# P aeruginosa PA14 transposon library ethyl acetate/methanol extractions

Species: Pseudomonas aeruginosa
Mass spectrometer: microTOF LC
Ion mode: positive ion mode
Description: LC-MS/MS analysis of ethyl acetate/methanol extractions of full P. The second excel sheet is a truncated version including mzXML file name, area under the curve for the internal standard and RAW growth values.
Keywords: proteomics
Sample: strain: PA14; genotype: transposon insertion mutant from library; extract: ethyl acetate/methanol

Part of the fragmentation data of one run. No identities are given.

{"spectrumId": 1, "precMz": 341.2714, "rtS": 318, "mass_to_charge": [158.063, 159.068, 172.076, 184.074, 184.193, 196.078, 198.090, 199.090, 200.094, 210.097], "RelativeIntensity": [1957, 10000, 5034, 3516, 1666, 2102, 2861, 1703, 1703, 2754]}

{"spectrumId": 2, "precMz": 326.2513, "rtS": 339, "mass_to_charge": [159.069, 172.075, 175.078, 184.076, 185.082, 186.095, 190.044, 198.093, 203.043, 326.248], "RelativeIntensity": [2834, 1624, 736, 3550, 736, 1061, 757, 1732, 779, 10000]}

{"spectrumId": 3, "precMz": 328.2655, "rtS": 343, "mass_to_charge": [159.067, 172.075, 173.078, 184.076, 186.079, 198.078, 245.112, 246.101, 326.249, 328.263], "RelativeIntensity": [2539, 1003, 534, 977, 508, 391, 768, 456, 3152, 10000]}

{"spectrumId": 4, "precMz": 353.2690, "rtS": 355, "mass_to_charge": [119.076, 159.066, 172.077, 173.085, 181.100, 186.092, 206.207, 212.107, 214.126, 257.146], "RelativeIntensity": [2917, 4916, 10000, 4334, 2666, 1833, 2001, 2666, 2751, 2835]}

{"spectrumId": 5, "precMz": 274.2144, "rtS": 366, "mass_to_charge": [90.051, 93.058, 159.061, 175.051, 244.179, 258.192, 259.186, 260.192, 272.199, 274.215], "RelativeIntensity": [481, 434, 945, 512, 403, 2559, 1938, 403, 1379, 10000]}

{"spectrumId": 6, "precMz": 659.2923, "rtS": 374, "mass_to_charge": [147.082, 204.125, 283.094, 336.865, 337.193, 347.286, 373.159, 427.257, 659.284], "RelativeIntensity": [496, 456, 476, 476, 377, 496, 516, 536, 10000]}

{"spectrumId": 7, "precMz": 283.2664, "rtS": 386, "mass_to_charge": [109.101, 117.061, 126.090, 146.067, 151.050, 174.059, 175.060, 186.057, 188.075, 200.068], "RelativeIntensity": [1056, 1254, 1155, 1287, 1155, 2046, 2410, 10000, 2639, 3201]}

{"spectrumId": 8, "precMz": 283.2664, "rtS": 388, "mass_to_charge": [69.067, 121.105, 136.123, 146.065, 175.067, 184.080, 186.056, 188.073, 200.060, 201.078], "RelativeIntensity": [1753, 1615, 1547, 2336, 3025, 2062, 10000, 2028, 1581, 2062]}

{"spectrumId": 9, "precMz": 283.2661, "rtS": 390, "mass_to_charge": [91.058, 107.050, 115.056, 133.070, 145.994, 146.055, 175.059, 186.058, 226.102, 227.107], "RelativeIntensity": [942, 1047, 1099, 916, 916, 2330, 2671, 10000, 3875, 1597]}

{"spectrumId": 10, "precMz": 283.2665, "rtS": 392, "mass_to_charge": [97.066, 107.083, 146.063, 147.071, 175.062, 183.070, 186.054, 202.089, 226.095, 227.072], "RelativeIntensity": [1192, 2483, 3376, 1060, 3279, 1423, 10000, 1920, 6987, 1423]}

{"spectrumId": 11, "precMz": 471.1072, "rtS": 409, "mass_to_charge": [116.054, 172.117, 173.118, 286.037, 311.292, 328.319, 368.350, 369.348, 468.434, 469.440], "RelativeIntensity": [5977, 10000, 1453, 2106, 4778, 1915, 8398, 2400, 3052, 1578]}

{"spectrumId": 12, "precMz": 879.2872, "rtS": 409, "mass_to_charge": [116.052, 172.118, 286.028, 471.102, 472.108, 473.097, 474.099, 475.092], "RelativeIntensity": [833, 2891, 399, 10000, 2642, 4758, 618, 473]}

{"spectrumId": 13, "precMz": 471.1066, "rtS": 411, "mass_to_charge": [116.054, 172.115, 208.078, 311.295, 312.297, 328.317, 329.326, 368.353, 369.354, 469.439], "RelativeIntensity": [2456, 10000, 641, 3914, 2438, 2064, 1494, 4216, 2295, 1050]}

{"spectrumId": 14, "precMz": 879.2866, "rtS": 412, "mass_to_charge": [116.053, 172.116, 286.036, 288.018, 341.242, 471.101, 472.099, 473.100, 474.095, 847.915], "RelativeIntensity": [1175, 1561, 757, 448, 742, 10000, 1700, 4978, 958, 541]}

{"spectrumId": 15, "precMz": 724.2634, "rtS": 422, "mass_to_charge": [241.197, 399.075, 415.112, 667.201, 683.233, 684.236, 685.231, 685.438, 686.241, 686.441], "RelativeIntensity": [739, 574, 1085, 1246, 8335, 2069, 4009, 10000, 1393, 3625]}

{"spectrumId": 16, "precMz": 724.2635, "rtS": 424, "mass_to_charge": [359.054, 415.105, 667.200, 683.239, 684.243, 685.239, 685.441, 686.239, 686.445], "RelativeIntensity": [343, 591, 634, 6113, 2014, 2512, 10000, 746, 4109]}

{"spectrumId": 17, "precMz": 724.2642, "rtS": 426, "mass_to_charge": [415.107, 667.204, 683.232, 684.245, 685.229, 685.437, 686.230, 686.440], "RelativeIntensity": [359, 451, 3030, 817, 1453, 10000, 458, 2791]}

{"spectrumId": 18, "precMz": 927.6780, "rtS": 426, "mass_to_charge": [259.157, 260.166, 261.171, 262.179, 264.134, 268.185, 270.190, 413.255, 537.395, 538.400], "RelativeIntensity": [465, 10000, 4663, 1429, 341, 308, 333, 465, 4407, 2029]}

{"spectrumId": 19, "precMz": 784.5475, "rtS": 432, "mass_to_charge": [118.088, 122.097, 123.099, 124.090, 197.971, 272.197, 362.839, 454.762, 537.386, 551.324], "RelativeIntensity": [679, 10000, 2037, 1077, 468, 562, 890, 1124, 492, 445]}

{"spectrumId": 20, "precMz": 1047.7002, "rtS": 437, "mass_to_charge": [273.119, 381.332, 383.286, 385.244, 386.247, 387.235, 537.404, 685.454, 686.439], "RelativeIntensity": [876, 751, 464, 10000, 1598, 1097, 390, 331, 309]}

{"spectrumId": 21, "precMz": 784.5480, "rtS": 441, "mass_to_charge": [118.084, 122.098, 123.099, 124.085, 215.059, 439.197, 495.276, 650.354, 663.440, 694.496], "RelativeIntensity": [792, 10000, 1381, 1289, 701, 928, 746, 679, 792, 814]}

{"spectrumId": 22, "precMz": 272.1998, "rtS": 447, "mass_to_charge": [130.064, 145.070, 156.073, 159.067, 184.079, 185.075, 187.058, 228.103, 270.182, 272.197], "RelativeIntensity": [942, 748, 1163, 3435, 2466, 1219, 831, 803, 3352, 10000]}

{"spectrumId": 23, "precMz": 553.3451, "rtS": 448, "mass_to_charge": [199.056, 260.163, 296.322, 297.337, 298.340, 441.216, 497.272, 498.269, 550.625, 551.623], "RelativeIntensity": [654, 598, 897, 598, 1028, 2056, 10000, 1981, 5664, 3982]}

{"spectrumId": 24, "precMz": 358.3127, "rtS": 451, "mass_to_charge": [158.978, 200.933, 230.160, 245.183, 258.186, 300.235, 303.249, 342.282, 343.286, 358.314], "RelativeIntensity": [696, 539, 427, 517, 696, 696, 562, 1236, 1483, 10000]}

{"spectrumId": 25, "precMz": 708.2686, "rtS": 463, "mass_to_charge": [335.065, 383.081, 385.083, 461.067, 651.199, 667.238, 668.236, 669.232, 670.227, 685.242], "RelativeIntensity": [1142, 1029, 1057, 825, 1938, 10000, 3184, 6079, 1057, 870]}

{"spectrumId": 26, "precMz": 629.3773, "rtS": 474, "mass_to_charge": [233.157, 260.166, 346.159, 469.367, 589.458, 625.538, 626.320, 626.637, 627.547, 629.373], "RelativeIntensity": [584, 710, 609, 533, 457, 533, 558, 609, 482, 10000]}

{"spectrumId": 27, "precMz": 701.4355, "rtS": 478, "mass_to_charge": [188.080, 226.951, 227.961, 260.167, 286.181, 371.180, 699.494, 701.439], "RelativeIntensity": [452, 1047, 718, 534, 637, 411, 534, 10000]}

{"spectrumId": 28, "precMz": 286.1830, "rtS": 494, "mass_to_charge": [146.062, 174.060, 175.065, 186.055, 188.073, 189.078, 200.075, 201.077, 202.088, 286.184], "RelativeIntensity": [1288, 1041, 8945, 9385, 4329, 1110, 1425, 753, 726, 10000]}

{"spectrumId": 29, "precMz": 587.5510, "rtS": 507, "mass_to_charge": [108.951, 158.962, 259.919, 260.162, 286.180, 375.156, 399.018, 513.440, 519.364, 587.547], "RelativeIntensity": [633, 582, 785, 1089, 734, 684, 608, 557, 633, 10000]}
